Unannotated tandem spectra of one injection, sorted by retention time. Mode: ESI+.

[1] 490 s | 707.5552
469.2759:100.0
261.1447:29.8
545.3809:26.2
470.2812:25.3
471.2868:25.1
705.3815:20.4
479.2188:20.1
285.2418:19.7
212.2117:18.6
480.2252:16.8
375.2659:13.9
705.4209:13.9
177.1205:13.2
481.2349:12.8

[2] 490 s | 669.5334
497.3027:100.0
413.1835:95.5
667.3974:54.9
269.1773:54.3
313.2800:49.7
495.1735:42.5
247.0886:35.3
228.0829:34.7
495.3728:34.0
147.1137:32.0
220.9388:30.1
367.8268:30.1
616.8131:30.1
436.2751:29.4

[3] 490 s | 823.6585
821.4972:100.0
693.3796:58.1
694.3876:46.7
777.4781:42.4
291.2002:33.3
397.1427:33.3
820.5320:31.0
567.2770:30.5
497.3057:30.0
819.4987:30.0
349.1928:29.5
303.2302:29.0
379.2033:28.1
820.1151:27.1

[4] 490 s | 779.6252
469.2750:100.0
777.4703:58.0
559.3880:46.6
615.4223:46.0
371.1644:42.6
551.2961:40.9
602.4427:40.9
439.3523:34.7
523.2243:34.7
185.1119:34.1
163.1097:33.5
240.2421:33.5
358.2489:33.0
523.2698:33.0

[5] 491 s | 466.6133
464.3548:100.0
147.0268:87.9
385.1870:87.9
407.2132:84.5
109.1009:82.7
180.9978:82.7
228.9346:82.7
315.1236:82.7
429.7693:82.7
155.1027:81.0
456.2480:81.0
97.0246:77.6
255.2348:77.6
344.7135:77.6

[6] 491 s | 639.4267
552.2731:100.0
565.2834:83.3
285.2400:57.5
551.2620:57.0
610.2841:56.5
313.2733:54.3
479.3715:52.2
580.2974:49.5
480.3762:39.8
637.2642:38.7
493.2749:37.6
554.2900:36.0
479.2410:35.0
579.2972:33.9

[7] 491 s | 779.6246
777.4647:100.0
551.2785:55.8
469.2793:51.9
470.2815:51.4
333.1965:40.3
152.0224:37.6
775.4584:36.5
229.1451:34.8
552.2844:34.2
776.4685:34.2
497.3053:32.0
314.2724:30.9
480.3354:30.4
258.1327:29.8

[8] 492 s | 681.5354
497.3064:100.0
313.2758:73.3
425.1818:60.0
505.3868:51.7
239.2393:39.4
143.0911:30.0
145.0618:29.4
566.3343:28.9
519.3570:28.3
295.1902:27.2
220.9267:26.1
603.4420:26.1
613.8356:26.1
677.9056:26.1

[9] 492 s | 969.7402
967.5493:100.0
659.3558:80.3
736.1163:57.3
227.0892:50.4
865.4442:48.7
183.0733:45.3
487.0977:44.4
249.0818:43.6
288.9207:43.6
554.3267:41.9
311.2492:41.0
257.2446:38.5
617.4911:38.5
656.3333:38.5

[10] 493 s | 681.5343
497.3038:100.0
498.3104:77.5
425.1770:69.4
285.2383:54.3
314.2826:48.1
171.0991:47.5
239.2388:44.4
499.3141:41.9
313.2679:38.1
123.0744:36.3
243.0816:33.1
221.2342:32.5
469.2599:31.2
207.1026:29.4

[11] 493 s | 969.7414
967.5609:100.0
659.3522:77.1
965.5446:53.6
226.9510:48.3
288.9170:47.7
135.1184:37.3
928.2817:37.3
121.1020:36.6
660.3693:36.6
606.9711:35.9
347.0976:33.3
570.6420:33.3
883.1804:33.3
155.1469:32.0

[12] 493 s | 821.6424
495.2907:100.0
819.4818:94.0
775.4573:93.0
779.4535:92.0
301.0813:82.2
609.3464:73.3
616.3026:73.3
717.4393:69.3
566.2578:63.4
492.3819:61.4
818.5651:61.4
411.1532:60.4
496.2873:59.4
476.9084:56.4

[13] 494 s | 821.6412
819.4800:100.0
775.4630:70.2
719.4369:56.7
569.3233:56.0
285.2393:51.8
301.0837:51.8
779.4554:51.8
587.4485:51.0
551.2714:41.8
614.4418:41.1
679.4095:41.1
471.2497:39.7
721.4493:39.7
277.1495:39.0

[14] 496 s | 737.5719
285.2419:100.0
735.4655:34.1
577.4405:26.4
559.4343:24.6
721.4802:23.3
286.2394:21.3
283.1450:20.2
497.3075:19.2
275.1980:19.0
722.4960:18.5
481.2041:16.9
560.4293:15.6
315.2820:15.1
578.4474:13.8

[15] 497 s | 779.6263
469.2740:100.0
333.2027:45.9
551.2791:44.2
470.2797:42.6
777.4697:37.9
285.2382:26.9
617.4263:26.2
667.3980:18.3
211.2058:18.0
776.9870:18.0
109.1011:17.8
552.2799:17.3
467.2610:14.7
243.0820:14.3

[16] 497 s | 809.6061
653.3869:100.0
313.2717:94.7
807.5154:94.0
469.2756:92.6
807.3936:82.1
779.5024:81.4
137.0918:62.2
587.4740:51.0
662.4097:48.3
467.3716:46.3
667.4020:44.3
470.2835:43.7
805.4914:43.0
541.2980:41.7

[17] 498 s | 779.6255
469.2755:100.0
551.2770:32.8
285.2405:30.6
286.2429:30.6
777.4760:28.9
470.2778:23.1
599.4238:18.7
617.4365:16.5
333.1974:16.2
533.4172:15.4
243.0869:15.2
313.2727:15.2
363.2184:14.6
601.4514:14.3

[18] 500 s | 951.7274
313.2663:100.0
697.3344:82.4
947.5601:71.4
521.2453:58.2
657.3441:57.1
217.1186:54.9
307.0363:52.7
368.0859:52.7
777.4811:52.7
158.1009:51.6
199.0264:51.6
295.1783:51.6
949.5342:51.6
658.3469:50.5

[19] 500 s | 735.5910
441.2472:100.0
559.4369:68.4
507.4120:45.3
560.4250:43.4
285.2404:42.9
481.1978:38.2
535.2861:37.3
317.2071:35.8
558.4575:33.5
442.2526:29.7
577.4385:29.7
574.3993:29.2
185.1306:27.8
503.3591:27.8

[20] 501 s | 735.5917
285.2408:100.0
441.2441:96.4
313.2719:57.0
733.4472:56.3
314.2690:51.4
497.3018:50.7
721.4950:47.2
197.1359:39.4
680.3954:39.4
127.0425:38.7
315.1034:38.7
536.2917:38.7
239.1604:38.0
279.1611:38.0

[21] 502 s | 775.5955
469.2750:100.0
331.1512:50.6
551.2863:40.2
285.2409:33.7
286.2495:31.8
549.2256:31.8
577.4366:30.7
534.4249:29.9
351.2469:29.5
733.4422:29.1
734.4435:28.7
329.1664:28.3
333.2029:28.0
372.2173:24.9

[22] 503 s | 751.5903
705.4182:100.0
588.4812:64.4
441.2459:54.5
285.2380:47.6
514.2634:47.1
491.3768:46.6
706.4304:45.5
715.4658:45.5
733.4538:44.0
297.2346:41.4
577.4474:38.7
749.4424:35.6
556.3193:35.1
749.4588:35.1

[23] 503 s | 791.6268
285.2408:100.0
495.3646:96.8
173.0443:77.8
482.2774:76.2
469.2913:69.8
693.4288:69.8
107.0836:62.7
143.0889:57.9
481.2849:54.8
496.3582:53.9
333.2028:50.8
496.3860:50.0
789.4644:50.0
151.1087:49.2

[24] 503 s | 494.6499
288.9153:100.0
337.1696:87.1
492.7653:84.3
378.6668:80.0
424.2177:80.0
336.1472:78.6
344.1337:78.6
291.1716:72.8
411.1660:72.8
443.2402:72.8
197.0802:70.0
359.1949:67.1
359.6741:67.1
487.2587:67.1

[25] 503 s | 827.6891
825.5200:100.0
824.5212:44.5
823.5163:39.9
469.2690:35.6
313.2733:33.1
659.4844:30.7
501.3396:29.4
519.2786:27.9
194.9987:27.6
779.4343:27.3
497.3215:23.9
694.4169:23.9
349.2008:23.3
185.0361:22.7

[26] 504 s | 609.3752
531.2382:100.0
550.2550:76.8
559.2314:70.4
591.2560:63.7
532.2382:63.2
485.2305:55.8
549.2475:52.0
476.2165:41.8
560.2366:39.0
521.2541:38.5
515.2390:37.2
477.2273:34.2
422.2506:32.6
503.2401:32.6

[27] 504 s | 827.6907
825.5068:100.0
824.5152:63.3
693.4150:60.0
313.2728:59.5
469.2804:52.9
497.3040:52.4
823.5061:52.4
519.2944:46.7
779.4110:45.7
195.0057:44.8
659.4824:39.0
314.2763:38.6
551.2785:36.7
694.4106:36.7

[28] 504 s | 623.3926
531.2330:100.0
551.2535:92.7
552.2654:91.9
478.2321:86.2
605.3821:84.7
503.2442:81.4
550.2533:78.2
559.2291:71.0
606.2826:71.0
621.4054:67.7
535.2295:66.1
485.2281:58.8
486.2184:58.8
605.2764:58.8

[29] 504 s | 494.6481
270.3190:100.0
492.2617:95.1
357.6652:71.6
273.0833:69.2
492.2932:69.2
335.0426:65.4
489.2660:65.4
238.2351:60.5
440.4375:60.5
480.3621:56.8
139.1457:55.5
173.0679:55.5
229.1423:55.5
469.7699:55.5

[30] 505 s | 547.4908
545.3751:100.0
232.1314:41.9
320.2990:33.1
208.1466:32.5
496.7734:31.9
480.0830:31.3
283.1924:30.6
313.1519:30.6
500.3683:30.6
227.1254:28.7
333.2092:28.1
429.3526:28.1
463.2622:28.1
206.1245:27.5

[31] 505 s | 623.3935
550.2527:100.0
551.2593:97.9
531.2367:80.9
503.2416:74.0
605.2749:73.4
559.2313:58.5
532.2399:55.8
477.2283:50.6
521.2556:49.4
549.2446:49.4
459.2159:40.6
516.2435:34.0
552.2635:33.3
577.2418:32.7

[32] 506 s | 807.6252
803.4841:100.0
804.4927:90.7
805.4966:72.8
349.2317:46.5
361.1972:46.1
285.2413:41.5
587.4664:40.5
493.2703:36.4
707.4228:30.9
469.2731:30.4
314.2795:29.0
313.2705:27.2
95.0838:26.7
281.1228:25.8

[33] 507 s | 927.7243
632.3269:100.0
699.3449:84.4
273.1784:74.0
924.6503:67.7
135.0053:66.7
253.1436:62.5
842.0017:61.5
777.4666:58.3
365.0966:57.3
925.6633:57.3
468.1619:56.3
700.3549:55.2
313.2713:53.2
317.1685:53.2

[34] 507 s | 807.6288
805.5062:100.0
804.4899:68.6
467.3675:58.1
803.4862:55.0
127.0806:51.5
469.2774:49.8
553.3047:49.3
361.1955:40.2
579.2856:39.3
313.2739:34.1
271.0609:33.6
580.2876:29.7
588.4601:28.8
629.4229:28.8

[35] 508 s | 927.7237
631.3357:100.0
632.3345:45.9
700.3569:39.2
699.3555:38.3
885.4421:37.8
779.4807:36.5
765.5101:35.6
925.5696:31.5
795.5015:30.2
923.6180:28.8
307.2252:27.9
285.2468:27.5
805.2416:24.3
201.0392:23.4

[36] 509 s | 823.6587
497.3069:100.0
821.4978:97.5
469.2760:85.9
736.4727:79.3
347.1936:68.6
285.2390:62.8
498.3139:62.0
349.1980:56.2
94.0737:53.7
689.3853:53.7
820.4828:53.7
350.2043:52.1
169.1088:50.4
657.3525:48.8

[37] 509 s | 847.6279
779.4891:100.0
780.4877:51.9
801.4760:24.6
355.1818:12.9
781.4985:12.4
845.4877:11.1
356.1865:10.6
324.1441:9.8
802.4791:9.4
335.1784:8.9
178.1603:8.7
273.1810:8.5
317.1737:8.3
509.2671:8.0

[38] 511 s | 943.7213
703.3516:100.0
855.4708:96.5
631.3325:92.5
925.5515:79.8
759.4088:76.9
363.0952:73.4
632.3321:65.9
477.1636:61.3
847.4550:52.0
858.4669:49.7
635.4185:43.9
856.4785:43.9
347.0898:43.3
647.3167:43.3

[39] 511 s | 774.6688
469.2764:100.0
333.2019:38.4
285.2424:29.5
551.2828:24.4
479.3710:16.3
617.4372:12.4
470.2747:11.4
667.4091:11.2
703.4135:9.3
697.3969:9.1
439.3405:9.0
577.4552:7.2
229.2167:7.1
771.4748:6.8

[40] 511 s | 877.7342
305.1675:100.0
865.5214:93.2
875.5455:93.2
511.2900:91.5
358.2419:88.1
337.2725:86.4
398.2242:83.0
592.8431:81.3
287.0742:79.7
361.1028:79.7
453.3449:79.7
748.5568:79.7
845.4724:79.7
874.4586:79.7

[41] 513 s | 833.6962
681.4156:100.0
831.5001:88.6
284.1383:49.0
660.4887:46.3
831.5852:45.6
226.9444:45.0
313.2761:43.6
198.9723:42.3
598.2488:38.3
229.1398:35.6
305.0981:34.9
626.4701:34.2
141.0705:33.6
199.1394:33.6

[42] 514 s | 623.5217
621.2674:100.0
548.2414:20.8
285.2402:18.9
547.2295:18.8
621.4269:15.6
149.1362:13.9
549.2426:13.5
465.3536:12.2
591.9002:11.8
226.9427:11.6
355.2469:11.4
398.2357:10.9
449.2605:10.1
137.1319:9.4

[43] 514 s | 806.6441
802.4788:100.0
497.3081:84.5
467.3651:82.1
313.2745:79.6
587.4694:60.5
803.4783:58.0
551.2822:53.7
712.3442:52.5
804.4884:48.1
716.4194:45.1
468.3694:42.6
285.2401:40.7
243.1039:39.5
498.3114:38.9

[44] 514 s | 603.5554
439.3353:100.0
373.1743:92.2
285.2452:87.0
313.2669:87.0
601.4077:87.0
582.4117:76.6
229.1382:75.4
390.2422:75.4
364.1721:74.1
253.1852:66.2
286.2430:66.2
293.2060:66.2
369.7417:66.2
284.1345:63.7

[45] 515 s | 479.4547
465.3622:100.0
255.1553:63.4
285.2411:41.7
410.2057:39.6
211.2030:32.9
410.7062:32.5
135.0771:26.7
123.1155:26.3
196.1564:26.3
468.3043:26.3
315.2436:23.3
133.1034:22.5
296.1086:22.5
390.2456:22.5

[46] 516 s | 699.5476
696.4333:100.0
497.3004:55.4
659.2898:54.8
697.4329:45.2
695.4288:39.2
498.3070:36.8
545.2745:34.3
521.7320:33.2
222.1206:31.3
266.1265:31.3
500.3280:30.7
533.7509:30.1
504.3021:29.5
533.3326:29.5

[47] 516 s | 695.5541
497.3021:100.0
439.1956:50.3
313.2663:40.7
154.0683:39.6
692.1744:38.5
443.1830:35.8
693.3801:33.7
419.3253:33.1
659.3007:33.1
498.3148:31.0
497.3839:28.3
339.2776:27.8
351.1873:27.8
453.2296:27.3

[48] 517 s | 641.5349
639.2798:100.0
285.2403:74.5
479.3718:64.1
480.3744:38.1
638.2669:35.2
413.2133:32.6
269.1734:30.8
465.3539:27.8
286.2443:24.9
639.4053:22.1
538.2543:18.6
623.4133:16.4
451.2121:16.3
414.2174:13.7

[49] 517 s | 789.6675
559.4301:100.0
285.2413:98.5
619.4506:85.9
786.4808:83.0
257.1953:69.6
469.2751:68.1
286.2535:64.5
561.4463:63.7
787.4808:63.0
541.3046:54.8
565.3035:54.8
553.2975:53.3
385.2148:50.4
745.6786:44.4

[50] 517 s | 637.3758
479.3770:100.0
538.2513:99.4
548.2299:98.9
413.2172:93.3
285.2390:92.2
566.2431:86.7
549.2022:85.0
565.2497:77.2
451.2092:75.5
480.3766:62.2
547.2365:55.5
466.2296:53.9
521.2476:51.1
505.2506:50.0

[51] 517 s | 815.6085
667.3972:100.0
779.4894:94.5
780.4894:87.8
313.2733:76.3
469.2755:48.6
641.4357:38.5
781.4942:36.7
681.4109:30.4
813.4479:29.3
314.2762:27.4
761.4811:26.7
668.4114:24.5
333.2065:23.7
171.0996:23.3

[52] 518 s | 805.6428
467.3705:100.0
495.2877:88.8
802.4738:87.4
803.4694:83.6
145.1005:59.7
693.4099:58.9
285.2426:51.5
497.3054:50.8
361.1946:50.0
755.4217:49.3
707.4286:48.5
801.4692:47.8
335.2215:47.0
591.3127:45.5

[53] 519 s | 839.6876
795.4728:100.0
497.3000:68.7
805.5123:64.9
825.4310:57.9
243.0847:50.8
469.2698:47.6
226.9483:43.8
615.4122:43.3
549.2726:38.9
470.2735:37.9
821.4420:35.7
566.8862:34.6
325.2328:33.5
776.4545:33.5

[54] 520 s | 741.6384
285.2398:100.0
275.1951:82.3
739.4556:81.5
479.3659:66.7
738.4841:58.2
721.4711:56.0
560.4240:55.3
559.4344:54.6
269.1740:53.2
493.3947:51.8
605.3677:46.1
286.2380:45.4
157.0967:41.1
196.0004:40.4

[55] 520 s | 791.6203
619.4616:100.0
285.2346:93.2
522.5871:93.2
469.2008:87.3
398.2354:79.4
789.5352:77.5
697.4181:76.5
259.1956:71.6
541.2977:70.6
617.4325:66.7
286.2420:64.7
289.1815:64.7
313.2673:60.8
159.1161:55.9

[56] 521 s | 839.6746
497.3049:100.0
679.4113:84.8
583.4282:82.8
498.3086:75.2
775.4535:67.6
575.3853:66.9
365.2332:62.1
793.4832:62.1
226.9473:58.6
485.2418:55.9
837.4584:54.5
837.5142:54.5
583.3000:53.8
795.4578:53.8

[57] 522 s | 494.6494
242.2831:100.0
474.2101:89.2
444.2255:86.5
412.1152:82.4
288.9294:79.7
343.1634:79.7
438.3225:79.7
396.2245:75.7
434.6844:75.7
451.7016:74.3
134.0821:70.3
422.7188:70.3
429.7445:70.3
401.1000:67.6

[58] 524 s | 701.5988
430.9091:100.0
537.4500:50.3
179.1419:39.7
667.4448:38.0
699.4186:37.4
389.2326:29.6
581.3088:27.9
202.1611:27.4
299.1206:26.3
513.7540:26.3
147.0824:25.1
129.0085:24.6
520.8195:24.6
698.4075:24.6

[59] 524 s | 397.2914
331.1611:100.0
285.2398:82.3
365.1624:74.3
251.0976:61.9
347.1481:60.2
395.3737:51.3
272.0519:49.5
269.1065:47.8
318.9864:47.8
363.1968:46.0
230.1257:45.1
267.0887:45.1
330.1486:45.1
338.2049:45.1

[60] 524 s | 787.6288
491.2621:100.0
561.4477:71.9
562.4626:67.1
285.2400:63.0
367.2485:60.3
119.0873:58.2
537.2926:50.0
127.0405:49.3
492.2610:48.6
783.4832:48.6
617.4542:45.2
783.5172:44.5
410.7350:43.8
785.4777:39.0

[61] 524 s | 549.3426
547.3893:100.0
521.2520:97.5
547.3411:75.7
477.2263:69.7
522.2717:63.1
397.2278:50.4
518.3608:47.9
398.2319:47.1
369.2139:44.6
461.2559:43.7
546.3898:43.7
479.2415:42.0
520.2159:42.0
214.0772:41.2

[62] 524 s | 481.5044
479.3729:100.0
479.3241:55.3
469.2831:49.3
377.1989:38.6
471.3201:37.1
123.0792:36.4
313.3670:36.4
326.0591:36.4
373.7245:36.4
389.7156:36.4
449.3112:36.4
208.7675:35.6
201.1070:32.6
410.2068:31.8

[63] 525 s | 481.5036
479.3719:100.0
167.0424:53.7
463.3771:52.9
149.1324:52.1
128.1511:47.1
305.1606:45.5
183.0790:43.8
286.3296:43.8
185.1339:43.0
370.6764:43.0
428.2614:43.0
122.1010:42.2
135.0820:41.3
123.1147:40.5

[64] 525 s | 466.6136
412.2816:100.0
362.9431:67.5
412.2291:61.3
464.5361:58.8
389.1505:57.5
396.6928:53.8
376.4344:52.5
406.1665:52.5
411.2478:52.5
463.7686:52.5
115.0566:51.2
225.2642:51.2
228.0506:51.2
295.1417:51.2

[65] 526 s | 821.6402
497.3069:100.0
313.2729:62.7
347.1832:62.7
777.4717:59.2
775.4477:53.3
569.3202:52.1
685.3588:52.1
735.4567:50.9
335.2654:48.5
293.2063:47.9
778.4748:47.4
577.4465:45.6
301.0890:41.4
280.8969:40.2

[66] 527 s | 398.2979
251.0896:100.0
287.1279:89.8
351.1839:84.2
396.4548:82.4
293.0520:79.6
331.1557:60.2
123.1212:55.6
184.0711:54.6
260.1259:52.8
192.0616:50.9
284.1217:50.9
225.1206:50.0
362.7266:50.0
252.0972:49.1

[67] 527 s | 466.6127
242.2874:100.0
411.2272:46.5
140.9593:45.6
346.1267:43.0
333.1586:41.2
192.1112:37.7
423.2226:36.8
168.9950:36.0
365.1412:36.0
373.1135:36.0
128.1420:35.1
265.1765:35.1
193.0613:34.2
463.4425:34.2

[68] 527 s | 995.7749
226.9487:100.0
993.5847:90.2
592.0773:86.1
523.2839:80.5
967.9786:79.1
994.0513:73.6
517.2377:70.8
763.4888:70.8
480.1707:68.1
779.4910:68.1
992.5697:68.1
383.1200:66.7
495.4574:66.7
509.2289:63.9

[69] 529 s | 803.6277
495.2903:100.0
551.2798:70.0
801.4738:56.9
559.4317:44.7
715.4065:39.1
663.3717:37.4
333.2011:33.1
311.2537:32.0
497.3092:28.9
313.2695:28.6
243.0839:28.3
496.2962:26.3
786.4673:26.3
643.4541:24.6

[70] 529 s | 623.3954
531.2382:100.0
551.2625:88.4
550.2561:78.0
559.2333:76.9
605.2752:70.7
532.2415:43.0
549.2484:38.8
485.2322:37.7
560.2363:32.9
515.2437:29.2
476.2192:26.9
477.2269:24.7
503.2426:23.4
552.2657:23.3

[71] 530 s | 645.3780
537.2255:100.0
538.2256:52.5
601.2760:29.3
581.2122:24.0
555.2382:21.4
627.2571:21.1
522.2071:20.0
533.2578:17.9
534.2641:16.3
556.2391:14.4
413.2071:13.9
572.2331:13.5
457.2385:13.3
602.2927:12.3

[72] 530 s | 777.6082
469.2751:100.0
285.2445:30.6
335.2213:18.7
553.2998:18.3
603.4586:17.9
331.1875:15.6
549.2675:14.5
211.2085:12.7
479.3719:12.4
682.4249:12.1
447.2838:11.5
467.2547:11.5
470.2694:10.9
763.4669:10.6

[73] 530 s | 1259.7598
637.2643:100.0
638.2676:50.1
623.2819:21.8
639.2670:16.4
640.2722:15.0
550.2549:14.0
605.2719:6.3
624.2869:5.6
226.9517:5.3
581.2151:5.2
378.1852:4.4
638.3551:4.1
798.5359:4.1
645.2651:4.0

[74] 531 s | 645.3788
537.2241:100.0
538.2286:51.4
581.2161:32.8
480.3782:32.1
479.3760:26.1
285.2404:25.0
582.2180:23.6
287.2492:22.7
447.2579:21.2
628.2620:16.3
556.2369:15.2
627.2643:14.6
601.2706:13.3
526.2012:13.0

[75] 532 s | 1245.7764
623.2859:100.0
624.2890:27.1
781.5137:10.2
625.2883:8.3
131.0849:6.0
1243.5461:5.9
606.2809:5.6
734.4608:5.5
1179.6086:5.0
622.3067:4.6
747.4346:4.5
962.6235:4.5
573.1612:4.4
669.4150:4.4

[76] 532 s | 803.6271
675.3674:100.0
801.4762:83.8
495.2918:80.9
676.3760:53.0
491.2614:47.6
673.3548:34.1
566.3033:33.8
713.3914:33.8
519.2885:32.3
783.4631:31.7
315.1068:30.5
621.3668:26.1
674.3569:26.1
505.2461:25.5

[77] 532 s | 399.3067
397.2209:100.0
397.7256:56.5
285.1391:26.5
347.1509:26.5
329.1396:25.2
351.1825:23.2
357.1866:22.2
365.1639:22.2
251.0913:21.8
269.1057:20.0
267.0882:19.0
369.1926:16.0
285.2393:15.8
286.2377:15.1

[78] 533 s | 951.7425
500.2752:100.0
209.0982:85.7
249.1545:82.6
777.4833:80.9
949.5981:80.9
225.1833:77.8
245.1499:76.2
616.3787:74.6
936.5369:74.6
282.1755:73.0
571.4190:71.4
149.0925:69.8
312.1668:69.8
324.2299:69.8

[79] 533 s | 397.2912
347.1514:100.0
329.1445:70.8
349.1930:69.3
365.1601:66.2
357.1915:51.2
351.1820:45.4
349.7009:44.6
251.0930:44.2
158.9937:41.2
348.1586:41.2
211.0972:38.9
195.0620:36.2
369.1910:33.9
286.1373:33.5

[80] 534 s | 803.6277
757.4448:100.0
675.3691:87.0
469.2764:53.2
285.2405:52.3
493.2739:49.5
717.4161:48.3
439.3328:47.4
676.3788:44.9
758.4479:42.1
565.2941:32.9
713.3698:29.5
421.1783:25.5
334.2021:24.6
677.3853:23.7

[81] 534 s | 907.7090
777.4791:100.0
905.4694:58.6
750.5508:42.1
778.4766:42.1
731.5145:39.7
313.2721:39.0
821.3832:37.8
904.5752:37.8
185.0797:34.8
310.1030:34.8
549.9279:34.8
905.4243:34.2
226.9553:33.6
371.1784:33.6

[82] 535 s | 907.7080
863.4371:100.0
841.5502:88.6
469.2645:79.7
777.4666:78.5
284.9438:72.2
432.2489:70.9
821.3951:70.9
271.1436:68.4
311.2536:68.4
522.6019:68.4
277.2233:67.1
905.5392:67.1
362.8975:65.8
813.4633:65.8

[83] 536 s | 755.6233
285.2415:100.0
575.4297:77.0
495.3657:53.6
753.4743:36.9
365.2318:35.4
593.4342:25.7
211.1337:25.0
193.1199:24.6
625.3535:18.3
576.4363:17.9
639.4059:17.1
291.1925:16.3
737.4716:15.9
211.2048:15.7

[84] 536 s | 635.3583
548.2385:100.0
500.2172:76.0
499.2078:71.2
549.2422:59.6
501.2187:44.5
504.2465:28.5
491.2365:27.9
502.2258:25.2
533.2118:24.3
531.2408:22.9
633.2257:22.3
503.2504:20.2
633.4157:20.2
430.9053:18.4

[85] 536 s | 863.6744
843.7374:100.0
819.4774:94.5
861.5068:94.5
313.2710:87.6
794.5600:83.5
469.2878:80.8
229.1217:78.0
821.4839:78.0
323.1015:76.7
842.0215:75.3
387.1665:72.6
347.1682:71.2
366.2490:71.2
198.9855:69.8

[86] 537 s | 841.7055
807.5182:100.0
497.3087:97.2
839.5336:79.2
777.4761:75.5
839.4860:72.7
585.3232:51.1
465.3580:48.9
798.4730:48.2
778.4726:46.8
808.0745:46.0
226.9549:44.6
390.2347:42.4
709.4462:41.7
261.1156:41.0

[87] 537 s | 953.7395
951.5674:100.0
659.3604:23.8
535.4270:17.3
226.9480:16.7
278.1154:15.0
871.4012:14.4
257.1783:13.9
602.4322:13.9
291.2026:13.6
580.2111:13.6
606.4638:13.6
953.7399:13.3
109.0658:13.0
161.1335:13.0

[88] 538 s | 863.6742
293.0566:100.0
525.2260:85.4
229.1008:82.9
819.4666:81.7
861.5934:81.7
842.5824:70.8
315.2587:69.5
331.1716:69.5
681.4362:68.3
536.4548:67.1
202.0426:65.9
357.1244:65.9
472.7477:65.9
781.5075:64.7

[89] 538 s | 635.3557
500.2132:100.0
548.2403:98.5
550.2574:80.4
499.2118:73.9
534.2153:68.8
504.2503:59.4
226.9475:56.5
501.2226:54.3
593.4385:54.3
633.3839:54.3
633.2417:52.9
362.9283:47.1
489.2433:47.1
531.2268:39.8

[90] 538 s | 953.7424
951.5773:100.0
659.3574:33.4
697.3573:21.6
775.5691:18.7
660.3585:17.5
313.2690:16.6
950.5981:13.7
383.1947:13.0
764.6234:12.3
177.1236:12.1
550.4700:11.8
519.4134:11.6
598.3318:11.4
723.4264:11.1

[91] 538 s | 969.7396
363.0882:100.0
731.3831:78.8
659.3669:76.9
535.1649:72.7
347.0932:66.1
951.5624:61.8
831.4647:58.1
801.4549:54.5
463.1426:52.1
547.2332:52.1
539.3185:50.9
969.7252:50.3
226.9501:44.2
759.4198:44.2

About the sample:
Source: Cyanobacteria
Instrument: maXis
Preparation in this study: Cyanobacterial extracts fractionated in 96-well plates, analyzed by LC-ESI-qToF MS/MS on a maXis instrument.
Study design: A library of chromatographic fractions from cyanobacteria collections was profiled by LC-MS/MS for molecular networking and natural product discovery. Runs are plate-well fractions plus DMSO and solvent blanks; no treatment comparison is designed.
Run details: method: LC-ESI-qToF MS/MS, maXis
Title: Cyanobacteria
